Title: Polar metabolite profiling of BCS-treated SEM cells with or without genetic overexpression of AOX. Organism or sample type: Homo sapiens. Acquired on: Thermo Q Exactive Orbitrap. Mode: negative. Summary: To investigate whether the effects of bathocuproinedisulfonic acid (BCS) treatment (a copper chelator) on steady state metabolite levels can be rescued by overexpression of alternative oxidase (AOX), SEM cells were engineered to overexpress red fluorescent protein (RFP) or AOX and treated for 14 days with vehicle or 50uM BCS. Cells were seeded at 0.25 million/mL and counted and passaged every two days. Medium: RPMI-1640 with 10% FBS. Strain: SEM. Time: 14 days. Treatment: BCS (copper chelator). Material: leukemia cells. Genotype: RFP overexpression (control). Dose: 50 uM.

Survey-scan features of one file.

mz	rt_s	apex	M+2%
341.975	478	1.3e5	-
319.048	478	7.1e4	-
109.041	478	6.8e4	-
247.994	478	6.7e4	-
351.074	479	8.7e4	-
477.069	479	7.2e4	-
96.970	480	1.2e6	-
115.076	480	6.6e5	-
93.034	480	1.9e5	-
71.014	481	3.3e5	-
111.020	481	1.2e5	-
172.025	481	9.2e4	-
129.030	481	8.1e4	-
382.051	482	2.4e5	-
76.970	483	3.1e5	-
287.052	483	2.8e5	-
133.014	483	1.4e5	-
393.049	483	9.7e4	-
160.991	484	2.4e5	-
226.985	484	1.1e5	-
135.945	484	9.2e4	-
100.988	484	7.5e4	-
222.980	484	6.2e4	-
337.043	485	1.7e5	-
257.981	486	8.9e5	16
112.988	486	7.8e5	-
362.053	486	2.2e5	-
220.983	486	2.1e5	-
305.023	486	2.0e5	-
274.000	486	7.6e4	-
173.093	486	6.8e4	-
350.017	486	6.4e4	-
306.985	487	1.1e6	9
364.991	487	8.4e5	-
380.065	487	5.1e5	-
266.998	487	1.7e5	-
260.992	487	1.0e5	-
586.993	487	9.4e4	-
361.058	487	6.7e4	-
362.041	487	8.1e5	-
369.013	487	5.6e5	-
380.051	487	5.4e5	-
365.054	487	5.3e5	-
174.012	487	5.0e5	-
291.053	487	4.7e5	-
197.808	487	4.1e5	-
349.014	487	3.9e5	-
195.811	487	3.5e5	-
378.049	487	3.4e5	-
195.051	487	3.1e5	-
315.033	487	2.5e5	-
167.021	487	2.0e5	-
367.070	487	1.9e5	-
163.080	487	1.8e5	-
345.027	487	1.7e5	-
257.041	487	1.4e5	-
160.842	487	1.4e5	-
162.839	487	1.4e5	-
189.021	487	1.3e5	-
290.057	487	1.3e5	-
379.033	487	1.2e5	-
397.007	487	1.2e5	-
354.068	487	8.4e4	-
377.053	487	8.0e4	-
421.074	487	7.7e4	-
205.035	487	7.3e4	-
143.035	487	7.1e4	-
230.986	487	6.3e4	-
349.039	489	5.1e5	-
373.062	489	2.8e5	-
377.034	489	2.4e5	-
446.990	489	2.3e5	-
163.016	489	1.6e5	-
105.008	489	1.6e5	-
395.044	489	1.5e5	-
353.036	489	1.4e5	-
394.009	489	9.4e4	-
365.013	489	8.7e4	-
359.048	489	8.2e4	-
336.062	490	9.2e5	-
335.076	490	1.1e5	-
370.016	490	6.7e4	-
257.981	490	7.0e5	-
211.001	490	4.8e5	-
263.058	490	2.7e5	-
199.805	490	2.6e5	-
383.064	490	1.7e5	-
200.020	490	1.5e5	-
118.014	490	1.0e5	-
350.042	490	1.0e5	-
250.144	490	7.6e4	-
381.080	490	7.6e4	-
176.028	490	7.4e4	-
247.063	490	7.2e4	-
168.984	490	6.9e4	-
293.068	490	6.8e4	-
329.073	491	2.3e5	-
380.986	492	5.2e5	-
339.075	492	4.3e5	5
162.970	492	2.1e5	-
364.057	492	1.4e5	-
382.067	492	1.0e5	-
338.078	492	9.2e4	-
329.062	492	8.3e4	-
353.090	492	8.0e4	-
102.976	492	7.0e4	-
518.963	492	6.3e4	-
308.051	493	1.4e6	-
341.018	493	2.2e5	-
308.067	493	9.4e5	-
299.062	493	2.4e5	-
277.056	493	1.5e5	-
181.072	493	9.5e4	-
349.058	493	8.1e4	-
561.988	493	7.3e4	-
357.068	494	2.1e5	-
213.981	495	6.3e5	-
177.040	495	5.1e5	-
328.060	495	4.2e5	-
209.989	495	3.7e5	-
334.058	495	1.9e5	-
230.998	495	1.8e5	-
183.007	495	1.7e5	-
318.986	495	1.7e5	-
112.012	495	1.2e5	-
325.095	495	1.0e5	-
175.013	495	1.0e5	-
250.029	495	1.0e5	-
351.073	495	9.7e4	-
326.073	495	6.7e4	-
638.998	495	6.2e4	-
353.053	496	1.2e6	-
567.049	496	1.3e5	-
313.023	496	1.3e5	-
366.988	496	8.1e4	-
586.992	496	6.2e4	-
228.009	496	6.4e5	-
352.070	496	3.6e5	-
155.000	496	3.1e5	-
185.969	496	2.3e5	-
350.054	496	2.1e5	-
239.003	496	2.1e5	-
351.038	496	1.8e5	-
342.980	496	1.7e5	-
303.002	496	1.2e5	-
159.066	496	9.9e4	-
248.054	496	9.2e4	-
589.031	496	9.0e4	-
563.042	496	8.9e4	-
535.006	496	8.8e4	-
315.057	496	8.0e4	-
350.993	496	6.9e4	-
243.009	496	6.3e4	-
112.988	498	9.0e5	-
281.051	498	7.3e5	-
229.000	498	4.9e5	-
144.002	498	4.1e5	-
322.002	498	3.9e5	-
352.056	498	3.9e5	-
124.988	498	2.6e5	-
241.012	498	2.0e5	-
319.994	498	1.4e5	-
310.050	498	1.2e5	-
247.047	498	1.1e5	-
311.063	498	9.1e4	-
247.004	498	8.0e4	-
318.047	498	6.8e4	-
249.025	499	7.2e5	-
322.994	499	4.2e5	-
309.046	499	8.2e5	-
244.023	499	6.8e5	-
289.037	499	6.3e5	-
92.928	499	4.8e5	-
94.925	499	3.4e5	-
323.043	499	3.2e5	-
246.057	499	3.2e5	-
317.032	499	2.5e5	-
246.020	499	2.2e5	-
317.994	499	2.2e5	-
310.998	499	2.0e5	-
294.994	499	1.6e5	-
217.048	499	1.4e5	-
343.052	499	1.4e5	-
128.892	499	1.4e5	-
437.070	499	1.2e5	-
275.040	499	1.2e5	-
291.008	499	1.1e5	-
223.997	499	1.1e5	-
267.008	499	1.1e5	-
227.087	499	9.6e4	-
319.048	499	7.8e4	-
333.062	499	7.7e4	-
445.056	499	7.5e4	-
509.017	499	6.8e4	-
487.993	499	6.8e4	-
322.046	499	6.6e4	-
381.981	499	6.6e4	-
462.003	499	6.6e4	-
305.032	499	6.4e4	-
288.041	500	1.6e5	-
513.024	500	1.2e5	-
403.556	500	8.5e4	-
144.006	501	1.3e6	-
216.993	501	1.1e6	-
174.041	501	5.2e5	-
147.021	501	2.9e5	-
179.056	501	2.9e5	-
148.022	501	2.4e5	-
152.996	501	1.9e5	-
229.959	501	1.7e5	-
100.012	501	1.7e5	-
178.975	501	1.6e5	-
72.993	501	1.4e5	-
166.014	501	1.4e5	-
171.030	501	1.3e5	-
130.889	501	1.2e5	-
172.025	501	1.2e5	-
317.014	501	1.1e5	-
185.003	501	8.8e4	-
117.008	501	8.3e4	-
293.051	501	8.1e4	-
316.036	501	7.3e4	-
385.051	501	7.1e4	-
356.998	501	6.9e4	-
375.998	501	6.6e4	-
313.004	501	6.6e4	-
448.991	501	6.6e4	-
323.997	501	6.4e4	-
105.019	502	1.1e6	-
182.988	502	1.0e6	-
196.986	502	6.4e5	-
319.031	502	3.5e5	-
371.047	502	3.0e5	-
198.983	502	2.3e5	-
216.000	502	1.7e5	-
214.012	502	1.5e5	-
380.036	502	1.1e5	-
135.945	502	9.3e4	-
314.025	502	7.2e4	-
296.015	502	6.9e4	-
409.043	504	1.5e6	-
345.027	504	1.0e6	-
379.032	504	9.9e5	-
158.993	504	4.3e5	-
338.044	504	3.3e5	-
361.022	504	3.0e5	-
222.991	504	2.9e5	-
384.050	504	2.5e5	-
378.036	504	2.5e5	-
390.048	504	2.5e5	-
397.043	504	2.0e5	-
344.031	504	2.0e5	-
305.015	504	1.9e5	-
160.025	504	1.6e5	-
808.122	504	1.4e5	-
132.868	504	1.4e5	-
154.993	504	1.1e5	-
389.055	504	1.0e5	-
191.011	504	1.0e5	-
333.027	504	1.0e5	-
405.048	504	9.0e4	-
299.022	504	8.9e4	-
373.022	504	8.8e4	-
365.009	504	8.5e4	-
441.015	504	7.9e4	-
175.013	504	7.7e4	-
558.029	504	7.5e4	-
358.016	505	1.0e5	-
408.046	505	3.2e5	-
145.051	505	1.7e5	-
405.028	505	1.4e5	-
202.973	505	9.2e4	-
321.018	505	9.0e4	-
605.042	505	8.8e4	-
378.048	505	7.8e4	-
100.004	505	7.1e4	-
406.044	507	2.5e5	-
239.060	507	1.9e5	-
226.018	507	1.5e5	-
88.040	507	8.2e4	-
113.061	507	6.9e4	-
394.043	507	6.5e4	-
88.004	508	5.3e5	-
137.024	508	1.1e5	-
177.092	508	6.6e4	-
579.952	510	8.1e4	-
257.981	510	1.4e6	9
306.985	510	1.2e6	-
138.986	510	2.6e5	-
260.992	510	1.4e5	-
350.975	510	1.2e5	-
308.981	510	1.1e5	-
288.970	510	9.7e4	-
135.971	510	9.2e4	-
217.016	510	8.9e4	-
181.992	510	8.9e4	-
193.008	510	8.9e4	-
134.046	510	8.0e4	-
84.009	510	8.0e4	-
304.067	510	7.7e4	-
250.144	510	7.0e4	-
139.984	511	4.9e5	-
664.119	511	4.1e5	-
74.991	511	1.6e5	-
197.977	511	1.0e5	-
295.885	511	9.6e4	-
149.009	511	8.1e4	-
138.002	511	7.2e4	-
484.019	511	7.1e4	-
123.902	511	6.8e4	-
143.108	513	7.6e5	-
578.949	513	3.2e5	-
349.998	513	1.8e5	-
157.087	513	1.7e5	-
152.981	513	9.3e4	-
305.051	513	7.7e4	-
372.971	513	7.5e4	-
183.103	513	6.9e4	-
562.954	514	2.8e5	-
424.054	514	1.3e5	-
297.883	514	9.2e4	-
166.054	514	2.7e5	-
215.033	514	9.5e4	-
118.041	514	7.5e4	-
231.051	514	7.3e4	-
425.073	514	7.2e4	-
290.088	514	6.7e4	-
546.957	516	2.3e5	-
197.996	516	1.4e5	-
123.015	516	1.3e5	-
205.160	516	1.0e5	-
423.057	516	1.0e5	-
184.991	516	8.2e4	-
163.061	516	8.1e4	-
390.981	516	7.9e4	-
74.025	516	6.7e4	-
129.024	516	6.2e4	-
343.029	517	9.5e4	-
381.031	518	3.6e5	-
151.004	518	3.1e5	-
95.980	518	2.0e5	-
200.020	518	1.6e5	-
185.987	518	1.6e5	-
506.980	518	1.3e5	-
280.972	518	1.2e5	-
172.958	518	8.6e4	-
426.056	518	8.3e4	-
146.025	518	8.2e4	-
423.070	518	7.4e4	-
191.029	518	7.3e4	-
109.041	518	6.6e4	-
155.035	518	6.6e4	-
422.004	519	1.3e5	-
169.015	519	5.4e5	-
171.066	519	1.5e5	-
402.061	519	1.2e5	-
185.118	519	8.3e4	-
233.067	519	7.4e4	-
200.986	519	7.0e4	-
108.004	521	1.1e5	-
166.999	521	9.7e4	-
361.040	521	8.9e4	-
155.071	521	7.5e4	-
100.988	521	7.4e4	-
541.040	521	6.8e4	-
269.248	521	6.3e4	-
423.039	522	1.4e5	-
118.051	522	7.5e5	-
123.061	522	4.2e5	-
223.028	522	1.8e5	-
143.035	522	1.3e5	-
197.977	522	1.2e5	-
211.001	522	1.2e5	-
114.019	522	1.2e5	-
116.035	522	1.1e5	-
131.023	522	1.0e5	-
110.991	522	9.5e4	-
150.002	522	8.7e4	-
398.058	522	8.3e4	-
441.049	522	8.2e4	-
561.970	522	7.6e4	-
152.035	522	7.1e4	-
93.001	522	6.9e4	-
370.088	522	6.6e4	-
129.014	522	6.4e4	-
96.009	522	6.3e4	-
387.078	522	6.3e4	-
308.099	523	8.5e5	-
395.064	523	2.7e5	-
337.058	523	2.1e5	-
413.076	523	1.5e5	-
143.108	524	7.4e5	-
115.076	524	6.9e5	-
369.085	524	5.7e5	-
320.965	524	2.4e5	5
364.069	524	2.0e5	-
269.014	524	1.8e5	-
201.981	524	1.6e5	-
368.088	524	1.4e5	-
114.056	524	8.8e4	-
